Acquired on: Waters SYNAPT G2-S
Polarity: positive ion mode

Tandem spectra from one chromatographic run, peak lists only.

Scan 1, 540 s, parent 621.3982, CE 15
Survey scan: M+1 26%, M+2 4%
masses = [598.0501,621.3977]
heights = [1,100]

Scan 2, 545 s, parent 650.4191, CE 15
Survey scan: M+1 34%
masses = [650.0692,650.4189,650.7451]
heights = [1,100,1]

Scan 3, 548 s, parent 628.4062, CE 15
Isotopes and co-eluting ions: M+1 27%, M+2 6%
masses = [627.8969,628.1840,628.4063]
heights = [1,1,100]

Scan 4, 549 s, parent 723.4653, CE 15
masses = [89.0600,133.0871,184.0716,247.2067,723.4664]
heights = [1,1,1,1,100]

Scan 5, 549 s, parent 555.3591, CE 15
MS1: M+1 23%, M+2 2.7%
masses = [311.2955,415.3195,555.3599]
heights = [1,1,100]

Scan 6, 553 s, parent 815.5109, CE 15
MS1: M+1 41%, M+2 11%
masses = [184.0738,729.4012,815.5106]
heights = [1,1,100]

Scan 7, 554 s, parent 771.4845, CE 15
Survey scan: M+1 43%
masses = [184.0733,685.3732,771.4843]
heights = [1,1,100]

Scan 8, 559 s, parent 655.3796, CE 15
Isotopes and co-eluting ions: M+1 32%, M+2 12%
masses = [654.4090,654.9056,655.3799,655.4232,655.7510]
heights = [1,1,100,1,1]

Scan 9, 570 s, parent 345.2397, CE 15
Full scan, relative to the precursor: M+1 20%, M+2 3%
masses = [109.0645,123.0265,142.9983,145.1011,154.8158,164.9260,181.0025,185.0838,195.0778,217.1018,222.7955,224.9873,257.1871,259.1506,261.8522,262.7654,273.1233,290.1473,326.2495,331.1143,337.3240,345.2396]
heights = [5,4,6,8,4,4,5,4,4,5,6,6,7,8,4,8,5,4,5,4,6,100]

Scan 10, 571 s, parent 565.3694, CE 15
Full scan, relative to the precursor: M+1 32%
masses = [127.0375,199.0947,287.1464,425.2162,465.2440,466.2481,565.3696]
heights = [1,1,1,1,5,2,100]

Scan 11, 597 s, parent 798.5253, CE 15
masses = [86.0967,177.1104,184.0735,334.3401,614.4700,665.4263,724.2623,737.4524,738.4543,739.4515,739.4698,740.4534,740.4650,741.4694,750.1857,779.5854,780.5454,796.2122,796.5162,796.5347,796.9103,798.5266]
heights = [6,5,22,5,5,5,5,17,100,35,11,10,5,9,7,7,6,7,14,6,5,87]

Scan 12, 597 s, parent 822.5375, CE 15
masses = [124.9993,184.0739,477.5701,495.9568,525.4301,599.6869,601.5147,640.4776,691.4512,736.8302,737.9479,763.4601,763.4740,764.4565,764.4714,764.4866,764.7466,765.4783,785.0070,797.2730,812.4877,822.5350]
heights = [4,16,3,4,5,4,4,3,4,3,3,26,19,8,13,3,3,15,3,4,3,100]

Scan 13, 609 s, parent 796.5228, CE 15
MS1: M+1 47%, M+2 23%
masses = [86.0971,89.0591,162.9574,184.0735,435.0509,509.3157,575.4960,575.5109,613.4581,614.4595,616.0598,737.4480,738.4539,739.4453,739.4583,740.4573,780.5436,782.4930,785.1674,787.4858,794.8365,796.5215]
heights = [3,2,4,10,2,2,3,2,2,2,2,47,27,4,12,2,1,1,2,2,1,100]

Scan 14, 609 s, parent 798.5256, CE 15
masses = [184.0727,193.1328,417.9187,445.2728,499.2925,576.4968,582.6088,608.0037,696.9424,710.7756,719.6903,737.4476,738.4462,738.4608,739.4318,739.4553,740.4489,768.2831,787.9836,796.5255,798.5201,798.5370]
heights = [23,17,12,16,12,12,12,14,13,12,16,31,80,58,12,95,15,18,16,27,100,81]

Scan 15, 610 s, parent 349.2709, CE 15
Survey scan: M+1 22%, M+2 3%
masses = [86.0968,91.0557,109.1010,125.0004,126.0313,129.8703,157.1604,161.0712,167.9939,184.0739,246.8553,249.1958,264.2726,292.0210,349.2731]
heights = [18,28,26,17,33,15,34,13,19,20,34,18,18,31,100]

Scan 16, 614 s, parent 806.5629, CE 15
masses = [146.9799,146.9849,184.0734,465.2365,601.5195,601.5288,602.5220,603.5288,623.4990,624.4934,624.5067,625.5099,625.5289,626.5179,666.6893,747.4896,747.5038,748.4976,749.4917,749.5064,750.5082,806.5651]
heights = [10,7,32,7,14,4,9,4,58,11,19,23,4,5,4,31,9,20,4,16,4,100]

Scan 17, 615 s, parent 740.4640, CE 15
masses = [89.0590,133.0856,161.1292,413.2496,511.1243,531.3522,543.9932,563.3397,599.5121,600.5018,600.7137,611.3849,615.3724,629.3838,630.6709,632.0544,657.7591,682.4532,686.0350,688.4056,695.7778,729.8706]
heights = [74,61,57,82,83,55,88,71,56,53,55,61,55,53,52,76,84,100,76,54,59,86]

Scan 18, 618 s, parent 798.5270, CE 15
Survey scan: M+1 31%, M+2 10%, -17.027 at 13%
masses = [86.0967,89.0600,162.9559,184.0756,576.4972,576.5129,603.1152,614.4623,637.8873,737.4224,737.4473,737.4619,738.4522,738.4665,739.4511,739.4694,740.4492,740.4735,752.4701,796.5237,796.8840,798.5273]
heights = [3,3,6,5,2,3,3,3,2,2,8,7,78,23,52,10,12,4,2,18,2,100]

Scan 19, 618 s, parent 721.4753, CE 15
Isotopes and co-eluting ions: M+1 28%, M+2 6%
masses = [89.0601,146.9834,151.0844,177.1134,373.2253,417.8340,476.8564,505.2954,505.3083,527.3179,534.8223,542.3292,575.4852,575.5043,576.5024,597.4832,598.4904,599.4932,621.3850,626.3820,642.5284,721.4737]
heights = [6,13,5,5,4,4,7,4,4,4,4,4,7,29,7,87,25,6,7,6,5,100]

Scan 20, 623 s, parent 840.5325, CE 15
masses = [89.0588,184.0743,222.1552,382.9014,447.2636,616.3798,673.4087,683.9033,717.4078,769.5488,789.4417,807.7792,817.4984,826.5176,829.1406,830.9066,831.0325,832.4593,837.1560,838.5291,838.6761,840.5400]
heights = [17,21,17,25,19,22,27,19,21,22,20,19,28,36,31,25,18,18,21,23,24,100]

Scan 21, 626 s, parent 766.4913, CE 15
masses = [89.0601,184.0744,422.0842,478.9751,497.5517,503.9934,545.6094,547.3475,577.3494,625.5177,676.4212,709.2062,710.3018,716.7712,721.4780,724.9382,726.9580,741.4658,749.1207,758.4694,758.5678,766.5016]
heights = [15,100,9,10,13,18,11,11,12,10,13,11,15,10,10,13,12,12,12,12,28,17]

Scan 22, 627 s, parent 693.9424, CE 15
masses = [159.1364,231.2780,299.1833,383.2438,404.2329,454.2227,512.3104,523.3254,526.8121,532.8387,581.6100,587.0335,589.6137,593.3606,623.8910,657.5787,665.7190,671.0698,672.4506,674.0455,675.0160,681.3996]
heights = [42,46,46,48,100,49,54,68,59,49,68,52,68,43,44,70,62,53,44,47,52,43]

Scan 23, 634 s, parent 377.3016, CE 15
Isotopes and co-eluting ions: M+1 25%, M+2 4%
masses = [137.1133,140.0525,142.0485,170.0566,185.0661,219.1079,222.1281,233.9856,274.8834,278.2855,307.1429,307.2952,308.1166,314.2264,320.1867,333.7409,340.3582,350.2824,353.7466,371.8385,373.9674,377.3030]
heights = [4,18,3,3,3,3,3,4,5,6,4,4,4,5,4,6,3,5,8,9,5,100]

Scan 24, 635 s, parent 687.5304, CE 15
masses = [100.9683,103.0776,364.7205,417.2399,453.7936,494.3029,500.2623,518.3317,562.6764,568.0441,613.3837,621.9757,627.5084,628.5121,629.5185,644.1471,655.8833,656.9172,673.9599,674.0736,676.1298,687.5292]
heights = [2,3,4,2,2,2,2,4,3,2,4,4,100,56,3,2,2,3,3,2,2,98]

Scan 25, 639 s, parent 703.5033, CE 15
masses = [125.0021,133.0877,184.0735,185.0784,213.1086,350.2686,476.4987,526.8200,529.5180,557.0289,586.6395,598.0223,606.3839,672.9181,675.6748,680.9057,684.4545,691.7441,698.9249,699.6763,700.8447,703.5019]
heights = [6,5,100,7,5,5,7,5,13,5,6,6,7,5,8,5,7,5,5,5,8,25]

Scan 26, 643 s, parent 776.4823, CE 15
masses = [89.0598,184.0736,193.1321,243.1045,519.2982,551.3389,586.7125,603.8824,620.1401,704.9470,715.7643,716.8426,717.4539,743.7147,749.4627,750.8576,757.6339,758.6690,759.5536,759.8192,762.6619,774.7421]
heights = [91,78,65,48,66,66,61,54,57,100,47,72,54,56,66,71,59,71,69,51,51,66]

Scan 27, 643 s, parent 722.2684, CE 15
masses = [414.2473,505.3080,511.8161,514.9747,542.4863,554.1542,593.1250,595.1282,637.0023,642.7926,665.4427,683.4256,686.0881,695.1052,696.7602,698.1888,701.6944,702.0969,712.4307,715.0624,718.4504,720.2028]
heights = [34,38,41,37,90,48,36,30,30,41,30,35,31,31,100,31,31,30,44,34,35,50]

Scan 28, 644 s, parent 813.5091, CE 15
masses = [86.0965,184.0728,247.1905,366.7139,445.9374,479.9581,613.0570,624.7349,633.5275,655.0727,670.6511,676.1691,692.2148,729.1811,774.0477,791.9858,792.8274,800.0842,807.5660,811.5097,813.5043,813.5172]
heights = [10,100,10,7,9,10,10,7,8,9,10,14,11,10,10,10,10,8,8,8,10,17]

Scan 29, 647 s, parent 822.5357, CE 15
masses = [184.0722,359.2270,430.7662,431.9294,435.9235,440.3472,578.9250,654.0805,691.4152,744.1161,763.4656,764.4630,764.4889,765.4522,765.4792,786.7197,801.4924,807.2755,808.6920,811.6967,812.1761,822.5428]
heights = [14,8,17,12,9,12,8,10,9,10,51,44,12,10,15,11,9,15,9,9,10,100]

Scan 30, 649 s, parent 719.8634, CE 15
masses = [89.0626,191.1100,276.7999,322.6944,363.8789,490.4861,505.2974,524.9917,531.3102,562.3597,567.3541,589.8718,597.4792,598.3828,610.3663,619.1274,660.8834,700.0836,706.6356,708.8995,710.6785,718.0522]
heights = [96,54,63,60,56,66,53,62,54,64,62,60,57,85,69,53,50,76,100,56,57,52]

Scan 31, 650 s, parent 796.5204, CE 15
masses = [184.0692,184.0746,568.3408,628.4736,635.1809,662.1932,673.5139,674.5229,737.4445,739.4440,743.8580,751.4944,763.8167,765.4739,770.0822,778.0734,784.8246,785.3501,794.2437,794.8622,796.5104,796.5229]
heights = [21,53,13,11,14,15,52,14,59,13,11,11,14,13,11,14,13,16,14,12,100,80]

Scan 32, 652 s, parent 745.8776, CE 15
masses = [103.0705,124.9970,147.1124,184.0722,385.2662,415.2626,461.2752,484.3551,515.3118,528.6659,533.3118,548.0073,564.6569,587.3623,618.2258,623.5012,650.8180,675.9399,711.9394,726.0239,742.7886,743.4737]
heights = [26,30,31,100,47,31,30,35,30,42,43,27,39,28,27,61,40,28,32,30,38,27]

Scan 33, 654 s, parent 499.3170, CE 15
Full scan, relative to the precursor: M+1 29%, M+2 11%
masses = [88.0232,89.0209,89.0251,135.1169,189.0959,237.0815,238.0898,264.2699,279.1301,283.0360,283.0787,295.2002,309.1668,311.2900,313.1552,367.9117,391.9179,401.8665,410.1229,427.1986,482.1572,499.3140]
heights = [13,19,15,19,26,19,30,13,16,22,23,14,19,15,14,24,14,14,21,14,25,100]

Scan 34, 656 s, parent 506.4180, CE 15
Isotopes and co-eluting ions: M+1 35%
masses = [65.0554,75.0376,87.0265,101.0417,133.1020,135.1153,141.0749,154.1260,157.1096,169.9921,181.1024,197.1341,261.2183,295.2096,296.2066,297.2263,306.2717,306.2827,307.2849,310.2282,340.2682,341.2697]
heights = [4,6,4,4,9,4,6,5,4,6,4,14,6,30,5,6,5,7,4,5,100,24]

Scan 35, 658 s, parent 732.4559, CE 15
masses = [184.0754,395.7194,398.2407,456.4463,471.2877,522.3062,548.6597,602.0471,628.2723,631.1576,650.2072,661.7631,678.4467,685.0654,697.2390,704.9748,710.0875,713.9478,715.6943,719.4453,720.4608,732.4504]
heights = [67,42,37,33,43,37,30,31,31,44,39,35,40,31,34,38,45,33,29,61,40,100]

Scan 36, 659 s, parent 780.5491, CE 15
masses = [86.0950,184.0712,184.0766,417.2521,501.3214,575.4922,575.5109,597.4790,597.4917,598.4892,637.1829,718.6706,721.4695,722.4806,738.4813,751.1780,763.2417,764.6829,767.2959,767.6896,770.2757,780.5461]
heights = [7,31,18,8,9,7,12,28,12,19,7,8,43,24,7,10,6,7,7,7,6,100]

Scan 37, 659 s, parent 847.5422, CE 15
masses = [87.0464,509.8402,622.7628,647.8884,673.5261,687.9327,689.4353,699.1793,721.4728,721.4880,735.9542,762.4821,765.0515,780.5479,781.5508,814.4937,819.2356,837.7327,843.1971,844.9274,847.5335,847.5477]
heights = [27,18,21,28,19,22,27,33,31,20,19,25,20,47,38,33,24,21,21,38,100,83]

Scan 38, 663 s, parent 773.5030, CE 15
masses = [127.0712,184.0745,432.8976,452.4462,476.2915,544.3414,569.0236,607.8810,682.6753,695.4287,732.0590,733.4728,733.8096,738.2584,749.2694,754.7740,755.6875,760.8120,762.9802,764.0492,765.4007,766.2377]
heights = [18,100,26,23,21,21,27,25,26,26,21,23,39,20,21,23,26,27,22,25,21,25]

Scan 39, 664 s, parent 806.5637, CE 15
masses = [146.9838,368.0173,411.9315,453.5228,601.5128,623.4899,623.5015,624.5019,695.1842,704.2527,743.5652,747.4768,747.4985,748.5020,767.8581,769.6733,787.1691,793.2481,793.8821,804.5459,806.5540,806.5720]
heights = [11,14,15,10,23,29,77,26,15,15,10,28,40,25,13,12,11,17,15,10,69,100]

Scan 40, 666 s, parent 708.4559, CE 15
masses = [325.1269,373.2258,412.4574,442.2883,459.2774,509.0358,512.9089,567.1070,604.1589,606.7165,619.0584,651.0351,670.0187,680.1887,684.4404,693.2823,694.2367,697.7604,701.0415,702.3853,708.4459,708.4656]
heights = [50,81,46,48,48,67,47,47,52,58,47,50,60,61,50,63,65,100,93,58,85,81]

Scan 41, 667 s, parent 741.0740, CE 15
masses = [184.0727,446.2647,481.9410,548.3406,591.7538,617.7159,620.7317,635.4044,665.0321,687.0968,692.0911,702.9536,708.0325,708.4512,717.6987,720.0864,721.5875,721.9292,733.6268,738.4710,738.5948,741.0714]
heights = [16,18,11,12,12,12,12,13,14,22,15,12,17,24,20,21,18,20,17,12,12,100]

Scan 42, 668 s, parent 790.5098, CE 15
masses = [83.0841,89.0603,184.0757,476.5490,544.6342,557.6820,601.3884,650.3316,652.8156,726.2773,731.4893,731.5066,742.7004,750.6367,751.4924,758.8759,765.9016,773.9917,779.0912,779.2852,788.7604,790.5051]
heights = [53,53,63,48,43,62,79,81,50,100,77,46,72,63,61,63,53,47,56,90,66,70]

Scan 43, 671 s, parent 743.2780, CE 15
masses = [184.0744,196.0178,336.2014,449.7694,466.2873,496.7972,499.3083,562.3367,586.0938,598.0214,600.3819,613.9512,637.1217,662.8773,701.9489,703.6572,708.9553,716.9775,732.4667,733.4562,735.9485,741.4728]
heights = [81,45,100,61,50,46,67,47,66,72,48,69,58,44,69,57,55,55,61,69,70,83]

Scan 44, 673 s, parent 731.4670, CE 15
masses = [403.2653,427.7601,435.0532,473.0458,493.9690,495.1738,502.5406,607.0470,630.6530,631.4138,635.8169,639.5677,642.9107,650.4009,698.6017,703.4426,709.6371,712.1491,713.8233,724.2795,729.9664,731.4646]
heights = [72,42,56,49,48,65,43,40,55,96,62,62,100,43,46,57,57,74,46,66,43,91]

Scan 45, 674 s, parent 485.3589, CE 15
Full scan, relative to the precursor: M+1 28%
masses = [55.0374,68.0792,75.0768,89.0930,130.0900,163.9384,187.8457,252.8507,269.8642,293.7286,334.0557,337.3958,342.3643,343.6747,360.3470,387.1201,390.1863,417.3268,444.3447,447.9321,462.5521,485.3588]
heights = [1,1,1,1,1,1,1,1,1,1,1,1,1,1,1,1,1,1,1,1,1,100]

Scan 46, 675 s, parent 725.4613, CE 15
masses = [512.3259,530.5273,539.3040,542.4899,567.3411,620.0670,623.5901,623.7578,642.6631,647.6461,651.4007,683.1963,695.2838,704.6063,705.2930,707.7128,711.0066,711.5661,723.6737,723.8734,723.9557,725.4567]
heights = [47,61,47,58,80,49,55,49,65,67,51,96,66,100,62,60,83,54,48,59,53,99]

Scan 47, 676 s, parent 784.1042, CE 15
masses = [86.0968,125.0011,184.0734,185.0767,371.7466,403.2418,592.6977,652.7302,654.7498,667.3969,696.4182,724.2039,728.8554,744.2659,748.4999,767.2537,768.0959,770.4763,772.6570,772.9009,773.1055,773.4859]
heights = [8,3,100,3,3,3,3,3,5,3,3,3,4,3,4,4,4,3,3,3,5,4]

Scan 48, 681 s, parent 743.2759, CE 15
masses = [184.0750,271.1547,342.2192,367.2250,466.2906,499.7007,503.9749,624.6731,636.6460,642.4119,652.1500,661.2024,671.4120,695.9634,698.6414,710.9547,727.7920,732.0701,733.6125,737.1602,741.4700,743.2712]
heights = [100,18,20,30,17,25,25,21,18,21,26,26,24,30,30,20,67,24,37,20,43,31]

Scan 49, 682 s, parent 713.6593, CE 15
masses = [252.1606,406.3437,502.8561,504.5729,509.3166,519.3272,527.3245,540.8312,568.1752,576.3724,586.5310,621.3928,633.4089,637.1197,647.6412,658.1619,661.6368,663.4274,671.5625,682.9634,694.4294,704.2742]
heights = [62,60,87,88,85,92,85,74,100,87,65,67,56,63,85,79,59,92,90,87,62,64]

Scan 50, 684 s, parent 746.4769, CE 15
masses = [125.0005,184.0739,186.1261,539.4978,541.6063,547.3317,551.9944,559.5147,572.3707,581.3646,610.1615,622.0388,678.1835,693.3528,696.9590,705.8468,710.3076,718.4387,721.4477,730.4803,735.6285,746.4760]
heights = [24,100,17,23,19,22,22,18,18,21,17,26,25,26,23,23,30,23,26,21,32,68]

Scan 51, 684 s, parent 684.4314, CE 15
masses = [438.0219,484.0827,512.0964,512.3705,519.8337,523.6593,528.0054,556.5484,566.3574,567.8468,580.6196,620.8757,621.3867,625.0591,628.4150,640.8229,656.0807,661.6986,665.2699,667.9941,673.8532,684.4290]
heights = [59,58,44,41,62,53,45,51,80,96,63,42,49,45,48,54,80,50,100,59,69,74]

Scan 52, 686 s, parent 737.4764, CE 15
masses = [291.9614,398.1027,460.0902,472.2812,519.9860,571.1590,574.4715,578.9097,587.6926,593.3763,595.5422,619.0361,626.7927,643.5557,682.8120,686.8383,686.9301,704.4330,719.7164,726.1383,730.4055,737.4794]
heights = [48,47,49,66,57,45,48,47,55,46,52,44,59,46,50,45,100,47,58,45,59,62]

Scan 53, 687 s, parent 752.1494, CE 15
masses = [429.1417,431.2559,484.1715,547.3526,559.8388,665.4078,668.1673,683.7786,699.7054,708.4470,718.0534,718.8547,722.1282,731.1408,740.2592,741.7876,742.0496,743.2947,746.6235,749.6035,750.4625,752.1504]
heights = [39,56,42,97,59,73,66,40,47,43,61,45,63,47,56,54,67,49,100,61,62,41]

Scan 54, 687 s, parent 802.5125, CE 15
masses = [184.0720,564.4972,594.8881,621.9862,649.4185,650.3318,692.4058,738.8651,741.4014,744.1055,753.8348,756.4881,760.1649,779.8120,784.7040,788.4987,790.4848,790.7115,793.2474,798.9561,802.5016,802.5225]
heights = [36,26,18,28,24,19,18,21,19,19,23,25,20,38,17,20,27,33,19,31,100,68]

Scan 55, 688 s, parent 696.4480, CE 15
masses = [66.0174,87.0434,179.0937,422.2819,432.2694,447.2765,466.0867,467.7867,484.3032,561.4274,571.8530,577.1704,578.6818,592.3754,605.3726,614.6337,634.4418,641.2141,665.4182,685.3926,685.4360,691.6697]
heights = [65,80,72,79,89,98,63,98,72,65,67,94,65,63,100,69,65,73,90,68,88,78]

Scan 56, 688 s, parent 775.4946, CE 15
masses = [184.0712,184.0773,252.1578,525.0973,559.3424,561.3651,577.3565,615.9023,659.7379,716.7935,735.4412,741.0994,748.8647,761.2783,763.9821,765.3177,765.8151,769.3193,773.4907,773.6948,775.4872,775.5041]
heights = [42,33,37,32,32,45,52,54,41,51,46,36,44,44,64,49,37,41,37,33,100,33]

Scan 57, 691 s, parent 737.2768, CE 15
masses = [79.0518,158.0220,182.8455,496.3059,498.9776,539.3347,616.1751,629.3936,647.8625,676.4441,705.9529,708.5974,711.3002,715.6877,726.2390,726.2482,726.2857,728.2047,728.4667,728.6130,728.9683,730.0368]
heights = [55,59,63,59,57,64,55,74,62,62,59,53,80,59,51,100,50,65,92,51,51,65]

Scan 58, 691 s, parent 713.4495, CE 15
masses = [60.0818,291.0385,410.2651,470.8351,508.5686,576.8707,583.3607,603.0876,607.6100,626.4330,626.5311,637.3909,643.9113,646.1503,648.4696,678.7714,685.2465,695.6870,708.0546,710.1121,711.4344,713.4503]
heights = [58,98,58,51,78,50,73,81,100,55,71,50,65,65,58,58,55,58,63,51,70,68]

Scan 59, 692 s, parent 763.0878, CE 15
masses = [79.9247,184.0739,457.0243,489.9655,491.7078,568.9817,577.5601,581.6134,582.3546,646.3978,668.9343,679.4459,697.9285,709.1774,717.4659,730.5114,734.8599,748.1967,748.4769,752.2711,761.1387,763.0815]
heights = [29,42,24,28,30,36,28,25,40,26,37,29,29,100,25,28,31,25,37,33,28,39]

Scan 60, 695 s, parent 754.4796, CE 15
masses = [129.0934,184.0717,431.0089,431.2956,432.0535,441.2583,456.2770,483.9778,527.8222,529.8291,559.1664,573.9986,600.7006,693.6877,696.5782,719.4346,726.7190,737.6744,738.5293,741.4609,743.6758,751.8033]
heights = [41,84,40,100,73,49,63,51,43,61,100,62,45,56,49,56,63,45,44,50,90,48]

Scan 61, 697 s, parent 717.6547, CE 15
masses = [179.1205,184.0729,399.8713,417.2531,461.2765,501.9152,503.5304,520.7036,524.3455,543.3081,543.4706,545.6875,572.6953,578.0268,578.3570,634.4098,636.7241,639.8989,648.1011,694.4449,700.8499,701.7000]
heights = [34,100,45,34,40,99,94,56,36,60,35,46,66,56,38,94,47,78,80,73,80,42]

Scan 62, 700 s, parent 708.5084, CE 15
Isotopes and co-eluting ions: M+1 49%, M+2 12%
masses = [327.0771,383.1399,384.1465,439.2028,440.2057,495.2637,496.2685,497.2704,551.3260,552.3292,553.3354,607.3898,608.3922,609.3957,663.4508,664.4548,665.4578,708.5092]
heights = [10,18,3,48,12,100,38,8,66,22,4,57,28,6,89,45,11,14]

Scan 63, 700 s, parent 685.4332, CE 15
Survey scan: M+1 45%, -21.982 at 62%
masses = [685.4337]
heights = [100]
